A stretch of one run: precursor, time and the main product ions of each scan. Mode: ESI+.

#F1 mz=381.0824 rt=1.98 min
212.8555 100
250.7993 17
366.7954 16
216.8894 15
214.8539 12
244.2505 10
367.3764 10
368.4324 9
356.3151 9
341.3510 8
282.0100 8
342.8828 8
117.1439 8
218.1220 8
163.2029 8
345.4050 8
334.7559 7
264.2068 7
100.0408 7

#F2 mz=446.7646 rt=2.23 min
212.8533 100
214.8523 27
174.8981 11
120.9654 3
267.7815 3
140.9483 2

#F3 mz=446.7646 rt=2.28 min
212.8522 100
214.8524 22
174.8983 19
176.8961 4
294.8099 3
276.8151 2

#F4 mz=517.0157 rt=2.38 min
174.8940 100
176.8947 27
156.8892 19
368.7227 16
182.9060 11
186.0861 7
212.8532 7
252.8044 6
336.7781 6
195.0788 6
355.7248 6
391.4278 5
175.0136 5
303.3165 5
110.0819 5
291.9984 5
220.2237 4
221.0996 4
336.3265 4
415.0250 4
187.1074 4
360.7270 4
232.9848 4
288.1947 4
176.8528 4
182.9447 4
180.8991 4
275.1120 4

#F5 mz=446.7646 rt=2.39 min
212.8536 100
214.8483 13
156.8821 11
176.8970 10
213.8623 6
174.8964 5
212.9534 3

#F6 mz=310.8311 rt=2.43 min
123.0714 100
120.0791 64
212.8491 38
118.9221 37
212.8824 32
246.9949 30
155.1941 28
176.0923 27
145.0043 27
272.8378 27
186.2312 27
197.1518 27
139.8516 25
165.8025 24
181.9438 24
126.1599 23
154.9719 23
106.9366 23

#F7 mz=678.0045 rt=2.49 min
212.8513 100
216.9064 35
330.9388 30
368.0242 26
330.0623 24
312.0492 21
410.9025 21
330.7788 20
174.0155 16
292.8124 12
464.6580 12
232.0843 10
174.8936 8
425.9816 8
101.0729 7
402.7460 6
312.9274 6
350.0178 6
656.3948 5
386.0229 5
158.9900 5
136.0668 5
448.7014 4
392.8903 4
331.0659 4
314.9273 4
370.0265 4
336.9635 4

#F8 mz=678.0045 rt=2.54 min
212.8525 100
330.9374 82
330.7722 41
330.0618 34
312.0527 21
174.9005 15
312.9198 15
410.8974 14
136.0691 14
216.9030 14
134.9874 12
176.9975 12
214.9618 12
368.0226 12
350.0101 11
465.6670 11
115.0889 11
232.9548 11
447.9844 9
392.8983 8
125.0715 7
243.1306 7
504.2197 7
185.1609 7
383.9239 7
370.0214 6
546.6370 6
545.6203 6

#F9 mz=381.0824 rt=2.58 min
136.0598 100
112.1126 90
166.1230 88
232.8699 70
129.1406 54
136.9319 48
113.1228 47
244.0869 32
196.1021 27
204.9097 27
246.9324 24
192.0860 24
214.8228 17
308.0257 17
139.0862 14
116.9818 12
220.9205 11
110.9577 10
158.8654 9
265.2046 8
245.8719 8
217.0164 8
219.8326 8
310.9509 8
202.9082 7
221.8323 7
285.1837 7
358.8937 7

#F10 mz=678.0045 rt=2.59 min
330.9428 100
212.8478 70
330.0574 47
134.9823 42
368.0211 35
312.9287 35
312.0510 35
464.6611 28
410.9083 27
350.0040 26
330.7749 22
351.0002 20
216.9056 20
136.0635 20
365.8578 20
533.6404 17
467.9978 17
319.1156 16
316.6751 16
369.0207 16
352.0107 15
448.0070 13
174.0149 13
216.9519 13
292.8109 10
137.0606 10
338.8360 9
331.0609 9

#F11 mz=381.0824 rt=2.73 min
220.9241 100
112.1129 78
136.0645 51
110.0694 29
210.8768 24
168.9065 17
165.9165 12
140.9697 12
122.0213 11
300.8846 11
287.9974 9
140.9479 8
202.9092 8
243.1650 8
244.9297 8
308.1765 7
145.0945 5
282.0097 5
103.0281 4
306.1345 3
163.8173 3
245.9167 3
327.8403 3
338.7630 3
288.9568 3

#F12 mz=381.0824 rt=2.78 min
129.1417 100
112.1104 61
136.0598 44
154.1196 33
220.9279 31
258.9139 29
212.8397 16
177.9513 15
282.8786 10
232.8740 10
267.8494 9
144.1414 8
264.8876 7
221.2459 6
341.0515 6
271.1175 5
208.9873 5
313.2760 4
280.8816 4
253.2533 4
318.8055 4
344.2092 4
241.9471 4
215.2671 3
237.9829 3
176.1073 3
200.8582 3
232.2340 3

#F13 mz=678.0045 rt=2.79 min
330.9414 100
312.0502 99
330.0584 68
410.9041 62
134.9858 54
350.0042 45
331.0677 41
136.0603 33
187.1120 32
129.0971 32
212.8484 32
109.0270 30
300.1901 27
312.9304 25
250.0973 24
351.0251 24
313.0576 23
466.9932 23
330.7816 22
368.0215 21
462.2837 19
216.9048 19
447.9728 19
174.0234 18
342.8882 17
314.0572 15
176.9957 15
393.2616 14

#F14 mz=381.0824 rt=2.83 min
202.9116 100
220.9201 44
112.1078 36
136.0620 31
133.0535 19
198.9751 12
227.8718 10
201.9710 8
129.1416 8
241.2441 6
236.1059 5
282.8919 4
215.8705 3
183.8240 3
236.1399 3
202.0131 3
170.8820 3
336.6940 3
270.1577 3
137.0779 3
161.1271 2
199.0205 2
318.7519 2
131.8672 2
224.0271 2
335.4003 2
182.1985 2

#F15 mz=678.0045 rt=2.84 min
312.9300 100
330.9377 88
330.0628 67
216.9094 56
350.0072 44
410.9049 38
331.0695 30
134.9915 30
294.9193 28
250.0899 26
459.2251 23
553.7161 21
545.3066 21
282.9057 19
365.1548 19
312.0435 16
136.0673 16
314.9272 16
538.7339 15
183.1435 13
313.9252 13
368.0141 13
243.9584 13
252.8073 12
254.0322 12
592.3126 12
365.9975 12
447.9801 12

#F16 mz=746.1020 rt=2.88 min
302.0440 100
150.0540 32
136.0622 30
320.0531 28
204.0670 15
108.0444 13
303.0485 12
276.0683 9
284.0360 8
400.0239 7
312.0515 6
176.9935 5
137.0570 4
151.0573 4
321.0571 4
428.0320 3
507.9858 3
331.0667 3
478.0402 3
410.0411 3
178.0932 3
109.0499 2
141.1003 2
576.0163 2
330.0610 2
160.0395 2
105.0702 2

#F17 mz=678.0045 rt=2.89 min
330.9396 100
312.9291 47
349.9977 41
136.0607 38
330.0649 38
216.9027 32
426.9560 23
134.9889 22
331.9408 21
250.0934 19
447.9876 19
522.7648 17
351.0112 16
214.9570 16
368.0155 16
216.9581 13
306.1363 12
203.0537 10
412.9042 10
465.9837 10
362.8687 10
545.2203 10
215.9612 10
418.8077 10
232.0726 10
425.2830 8
446.8773 8
313.0541 8

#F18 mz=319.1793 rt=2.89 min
148.0882 100
202.9137 43
146.0970 32
121.0754 30
232.1498 29
146.0707 26
147.0767 24
133.0744 24
214.1366 20
184.0907 18
160.0858 17
197.0898 12
124.9557 11
199.1139 10
195.0863 10
222.8504 9
282.8743 7
136.9251 7
122.9520 7
182.9134 7
183.0806 7
149.0892 7
132.0817 7
120.9521 7
171.0757 7
173.1028 6
233.1498 6
134.0727 6

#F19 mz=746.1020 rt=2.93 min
302.0447 100
150.0568 27
136.0639 26
320.0527 25
303.0472 13
204.0646 12
108.0447 11
276.0618 9
176.9951 6
428.0308 6
400.0215 5
151.0562 4
258.0559 4
178.0919 4
304.0446 4
137.0663 4
319.0706 3
435.0751 3
222.0740 3
410.0246 3
312.0478 3
322.0424 3
326.7958 3
401.0308 2
397.9994 2
313.0374 2
595.0388 2
129.1022 2

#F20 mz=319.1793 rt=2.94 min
148.0866 100
214.1319 47
160.0860 33
202.9062 28
146.0780 25
199.1206 22
170.0782 22
215.1348 21
134.0831 20
182.9128 19
232.1492 18
120.9518 13
187.1304 12
184.8939 11
198.1005 11
220.9200 11
136.0775 10
147.0791 10
200.9177 9
186.0960 9
159.8962 9
153.0477 9
275.8432 8
161.0912 8
184.0823 7
215.8740 7
149.1132 7
185.2342 6

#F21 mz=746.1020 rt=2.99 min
302.0461 100
136.0636 49
320.0563 42
150.0557 31
303.0479 23
108.0454 12
400.0192 11
594.0128 11
321.0598 8
258.0509 7
204.0633 6
151.0589 6
410.0274 6
178.0872 5
312.0532 5
428.0399 5
276.0644 4
176.9938 4
137.0641 3
368.0184 3
221.0952 3
575.9982 3
398.0039 3
284.0362 3
222.0817 3
109.0460 2
496.0350 2
330.0551 2

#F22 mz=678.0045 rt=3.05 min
330.9424 100
136.0628 58
330.0576 50
350.0041 39
312.0504 27
216.9010 24
312.9265 22
464.6680 18
368.0173 17
527.7886 16
214.9540 16
186.0808 14
365.0119 14
447.9781 13
134.9838 12
410.9087 11
313.0603 11
411.9267 10
233.0685 10
332.9419 10
152.0575 9
322.0416 9
500.8024 9
504.7816 8
331.9360 7
465.9999 6
502.7527 6
448.6913 6

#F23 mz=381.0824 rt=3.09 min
220.9125 100
202.9096 59
112.1133 54
129.1409 41
226.8698 36
203.0293 35
142.0702 32
200.9156 23
244.8471 17
136.0516 16
186.9105 13
175.0919 11
323.2514 9
232.8724 8
252.3136 8
232.9068 7
348.8119 7
186.9500 7
288.8086 7
220.9908 6
217.0240 6
221.0885 6
324.0972 5
315.7728 5
183.9725 5
323.0692 5
341.7178 5
130.9550 5

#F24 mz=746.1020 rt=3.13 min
302.0446 100
136.0623 50
150.0551 39
320.0546 36
303.0465 23
400.0215 18
108.0442 12
258.0533 11
176.9967 9
204.0650 8
312.0537 8
276.0621 7
178.0821 6
330.0696 5
594.0031 5
304.0528 4
428.0433 4
137.0648 4
313.0523 4
151.0569 3
410.0263 3
429.0393 3
398.0123 3
321.0520 3
477.9764 3
514.0519 3
419.0910 3
159.0605 3

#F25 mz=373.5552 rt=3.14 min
136.0631 100
108.0442 51
119.0358 20
137.0657 12
204.0630 12
136.9299 10
159.0622 6
220.9150 6
222.0791 6
122.0580 6
285.0383 5
109.0482 5
180.0679 5
148.0326 5
180.9563 4
178.9401 4
123.0572 3
125.0734 3
216.8984 3
280.8873 3
103.0564 3
162.0778 3
176.0728 3
214.8684 3
129.1097 3
234.9201 3
221.0865 3
207.0726 3

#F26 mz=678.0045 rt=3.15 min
312.0473 100
330.9366 65
350.0039 55
331.0566 54
129.1408 53
330.0595 36
410.8984 31
331.9342 28
206.0694 27
561.7051 26
110.0700 25
232.0874 23
466.0132 23
252.0977 21
402.8251 18
332.9353 18
252.8017 16
178.0062 15
447.9822 15
134.9827 14
174.8905 14
136.9477 13
481.7401 11
294.9268 10
450.9702 9
438.7758 9
540.2713 9
216.9090 8

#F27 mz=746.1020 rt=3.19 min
302.0448 100
150.0552 40
136.0629 40
320.0530 26
303.0452 17
400.0210 15
108.0446 13
178.0877 9
151.0605 7
312.0515 7
276.0643 7
410.0240 5
204.0668 4
496.0409 4
478.0352 3
594.0182 3
176.9969 3
230.0450 3
258.0530 3
304.0483 2
174.0593 2
160.0792 2
301.0587 2
162.0507 2
284.0246 2
138.0600 2
489.9915 2

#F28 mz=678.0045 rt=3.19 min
330.9419 100
312.0536 40
214.9467 34
216.9025 30
312.9443 29
351.0126 27
331.1450 26
628.2628 23
370.0285 22
215.0724 17
199.1278 17
350.0020 15
232.8468 14
582.7730 13
331.7719 12
378.8850 12
410.9102 11
534.2710 11
294.9059 10
440.0593 10
465.9827 10
136.0609 10
502.7845 8
228.8988 8
386.7294 8
440.7813 7
447.9685 7
134.9849 7

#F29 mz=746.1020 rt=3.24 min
302.0430 100
136.0627 50
320.0563 28
150.0551 27
303.0517 15
204.0639 13
108.0447 11
410.0298 11
276.0630 10
400.0213 8
428.0334 6
508.0011 6
489.9911 5
312.0491 5
109.0467 4
106.0294 4
151.0595 4
258.0498 4
576.0034 4
222.0753 4
124.0413 4
301.0615 3
330.0700 3
137.0577 3
304.0399 3
594.0204 2
185.0634 2
232.0781 2

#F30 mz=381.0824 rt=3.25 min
220.9216 100
232.8668 70
112.1143 52
202.9113 47
110.0649 47
166.0665 40
216.8927 35
158.9165 35
250.9607 30
201.9213 25
162.9023 24
109.0275 22
123.0511 19
161.8959 13
234.0214 11
204.9177 10
211.8813 9
285.2693 7
189.0148 6
200.9705 6
108.9956 5
315.0441 5
343.0753 5
108.8463 5
194.1252 5
276.8253 5
197.0634 5
276.8556 5

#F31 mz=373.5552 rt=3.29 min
136.0622 100
108.0455 31
119.0377 11
163.0401 8
137.0665 8
176.9910 7
120.0443 7
204.0639 6
220.9183 6
109.0491 5
176.0680 5
142.0408 5
136.9317 5
320.0515 4
178.9569 4
122.0578 4
152.9910 4
222.0773 4
178.0937 4
186.0602 3
150.0576 3
150.0320 3
217.0614 3
234.8707 3
160.9412 3
154.8920 3
232.0857 2
231.8625 2

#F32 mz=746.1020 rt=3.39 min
302.0443 100
150.0558 34
136.0629 28
320.0553 24
400.0175 14
303.0479 12
137.0648 10
410.0239 8
108.0437 8
276.0644 7
312.0513 6
321.0633 6
160.0730 5
176.9968 4
490.0023 4
712.0621 3
594.0222 3
178.0868 3
330.0594 3
222.0780 3
256.0464 2
576.0184 2
532.6686 2
258.0507 2
304.0463 2

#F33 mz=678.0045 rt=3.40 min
330.9434 100
350.0084 96
330.0574 92
134.9907 49
129.1063 42
312.9364 37
266.9664 34
136.0625 32
332.9521 31
521.6948 31
312.0409 27
522.6571 27
215.8440 25
424.2292 25
232.0910 23
586.6631 23
234.9088 22
279.8519 17
350.0641 17
336.9691 17
554.3130 16
279.8782 14
545.9550 14
331.3010 13
174.0105 12
240.1358 12
331.0534 11
272.1665 11

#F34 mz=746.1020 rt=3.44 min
302.0453 100
136.0619 47
150.0556 41
320.0572 37
400.0142 15
303.0445 14
178.0893 12
410.0242 11
312.0550 10
594.0081 10
108.0490 9
330.0656 8
204.0645 5
222.0719 5
109.0459 5
276.0638 5
321.0623 4
151.0551 4
477.9763 4
176.9919 4
401.0301 3
478.0120 3
205.0661 3
321.1107 3
382.0088 3
301.0636 3
313.0487 3
428.0367 3

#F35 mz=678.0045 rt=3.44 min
330.0591 100
312.9299 61
214.9446 61
330.9403 61
134.9866 60
302.8940 46
136.0632 42
184.1097 39
348.9708 38
490.7448 36
176.0560 35
214.0714 35
186.9482 34
582.7515 32
418.8164 32
270.0404 25
527.9365 24
381.1534 22
250.0858 20
611.2922 18
332.9261 15
584.2822 15
562.6729 14
136.9400 14
331.9486 13
410.8959 13
368.0271 11
177.7904 10

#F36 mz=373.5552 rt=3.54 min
136.0627 100
108.0459 58
137.0648 12
103.0524 8
159.0654 8
117.9574 7
313.0366 7
124.0420 6
117.0594 6
302.0414 6
204.0624 5
110.0558 5
198.8907 5
176.9929 4
200.9292 4
262.8674 4
125.0705 4
119.0330 4
142.0526 4
130.0620 4
121.0563 4
133.0472 3
196.8915 3
150.0519 3
167.0868 3
185.0479 3
180.8634 3
148.0524 2

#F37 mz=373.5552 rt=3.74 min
136.0621 100
108.0465 36
137.0646 18
119.0323 15
150.0565 9
109.0524 7
125.0680 6
122.0627 5
153.9049 4
194.9210 4
165.0648 4
103.0608 4
284.0307 4
134.0236 3
176.0678 3
133.0518 3
285.0361 3
130.0610 3
120.0449 3
291.8252 3
177.0771 2
178.0526 2
118.9242 2
178.0838 2
196.9945 2
179.0693 2

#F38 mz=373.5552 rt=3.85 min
136.0627 100
108.0443 45
119.0335 12
163.0466 7
136.9301 5
204.0676 5
137.0625 5
216.8913 5
302.0413 4
109.0514 4
138.0491 4
123.0556 4
280.8832 4
107.0546 3
182.9050 3
270.7945 3
262.8148 3
120.0355 3
173.0637 3
187.0386 2
130.0578 2
196.1040 2
231.8686 2
148.9960 2

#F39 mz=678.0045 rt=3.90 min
350.0004 100
214.0724 62
330.9354 53
330.0741 48
384.1914 41
581.2919 40
295.0975 29
410.9067 27
563.3802 24
174.0095 23
214.9596 22
530.2905 22
136.9402 18
226.1500 16
233.0854 15
312.0562 15
482.7138 15
136.0653 12
625.3057 12
593.9286 9
380.2278 8
368.0292 7
233.1167 7
296.0329 7
574.7109 6
581.4893 6
364.1572 5
271.1646 5

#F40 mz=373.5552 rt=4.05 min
136.0618 100
108.0451 39
137.0638 12
119.0365 7
198.8855 6
106.0667 6
122.0569 5
220.9208 5
148.0649 5
109.0465 4
125.0691 4
105.0435 3
130.0637 3
120.0794 3
280.8879 3
136.9330 3
204.0731 3
150.0548 2
312.0399 2
284.0287 2
148.0284 2
151.0714 2

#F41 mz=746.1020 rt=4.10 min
302.0449 100
320.0544 22
136.0638 20
150.0554 19
400.0253 10
303.0432 10
276.0626 9
108.0421 9
137.0665 8
222.0804 6
594.0286 6
178.0825 5
204.0683 4
336.0386 3
411.0247 3
508.9692 3
176.9936 2
452.2657 2
258.0416 2
259.0538 2
294.0687 2

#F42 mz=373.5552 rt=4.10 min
136.0633 100
108.0454 55
119.0399 11
137.0658 7
125.0743 7
160.9876 7
118.9181 6
149.0222 6
109.0442 6
280.8802 5
284.0306 5
180.0671 5
124.0568 4
148.0728 4
106.0278 4
188.0894 4
240.0763 3
130.0600 3
126.0725 3
216.8979 3
170.1157 2
300.8798 2
117.0640 2
122.0584 2
133.0459 2
320.0447 2

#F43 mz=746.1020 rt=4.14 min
302.0443 100
320.0560 40
136.0629 29
150.0570 28
400.0137 14
108.0454 10
178.0832 10
303.0449 9
276.0634 9
204.0649 8
428.0455 7
222.0751 7
151.0593 5
258.0551 4
330.0634 4
165.0655 4
576.0010 4
449.9694 4
493.0075 4
729.0667 4
137.0577 4
304.0587 3
489.9955 3
227.0692 3
410.0234 3
194.0867 3
309.2961 3
551.0242 3

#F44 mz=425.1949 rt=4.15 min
136.0625 100
250.1272 23
278.8577 22
302.8365 22
176.9100 16
263.2550 16
109.0430 14
138.0194 13
263.2876 9
200.9970 6
415.8460 6
278.9418 5
176.9546 5
161.8091 4
263.1761 4
223.8233 4
233.2908 4

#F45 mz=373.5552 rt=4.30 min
136.0621 100
108.0457 49
137.0631 13
119.0360 11
204.0636 8
109.0495 8
122.0599 6
160.0659 6
120.0732 5
123.0560 5
130.0667 5
120.0423 5
262.9257 4
205.0629 4
129.0680 4
125.0735 3
233.8619 3
167.0801 3
160.9471 3
162.0518 3
212.0284 3
106.0955 3
284.0371 3
198.8851 3
187.0773 2
256.0342 2
134.9824 2
176.0755 2

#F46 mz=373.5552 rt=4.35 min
136.0617 100
108.0451 43
119.0392 20
136.9347 15
137.0647 11
280.8881 8
160.0815 6
240.0920 4
194.0811 4
125.0682 4
109.0532 4
262.8697 4
123.0649 4
201.0741 3
149.0265 3
154.9059 3
148.0723 3
276.8415 3
219.0802 3
124.0389 2
128.0473 2
110.0610 2
159.0638 2
200.9198 2

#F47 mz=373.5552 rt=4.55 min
136.0609 100
108.0438 46
150.0517 14
204.0605 11
137.0608 10
125.0685 9
106.0312 7
148.0356 7
178.0748 6
320.0529 5
119.0378 4
293.8110 4
147.0568 4
302.0394 4
120.0379 3
109.0505 3
286.8010 3
132.0759 3
236.8619 2
284.0247 2
180.0647 2
105.0530 2
301.0539 2

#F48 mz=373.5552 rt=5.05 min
136.0616 100
108.0464 49
119.0350 13
131.0708 10
137.0622 10
262.8776 9
280.8923 9
320.0497 8
160.0352 7
158.9782 7
120.0380 5
150.0538 4
125.0744 4
284.0236 4
120.0797 4
176.0727 4
148.0380 3
290.8847 3
240.0856 3
186.0443 3
124.0398 3
158.0599 3
264.8593 3
240.8569 2
147.0395 2
159.0634 2
202.9040 2
220.9184 2

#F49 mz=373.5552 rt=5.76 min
136.0615 100
108.0445 35
119.0343 14
148.0423 8
262.8617 7
186.0710 7
204.0657 7
120.0371 7
142.9141 5
122.0585 4
106.0634 4
190.9690 3
213.0578 3
212.9842 3
136.9292 3
139.0805 3
162.0527 3
111.0589 3
148.0841 2
140.0738 2
320.0614 2
154.0815 2
222.0803 2
285.0378 2
159.0699 2
292.8408 2

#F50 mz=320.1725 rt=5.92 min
202.9063 100
220.9188 17
184.9037 15
160.9071 14
168.8985 14
114.9819 13
134.8947 13
138.9671 12
214.8607 10
107.0377 9
202.9837 8
256.8260 8
152.8985 8
140.9489 8
112.1114 6
152.9233 5
100.9351 4
160.9456 4
141.0031 3

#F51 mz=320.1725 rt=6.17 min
202.9089 100
220.9169 42
125.0546 33
257.8337 26
198.9276 26
113.0592 21
216.9245 20
218.9702 18
136.9324 15
100.0474 12
186.9182 12
159.8968 10
184.8964 10
240.8265 8
199.0834 7
203.0061 5
192.0793 4
125.0936 4
153.9124 4
140.9397 3
186.9884 3
173.8837 3

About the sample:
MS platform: 6530 QTOF
Sample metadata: run type: blank
Project: sildenafil 5 species in vitro 4 hours data.
Keywords: sildeanfil, meatoblism, 5 speicis
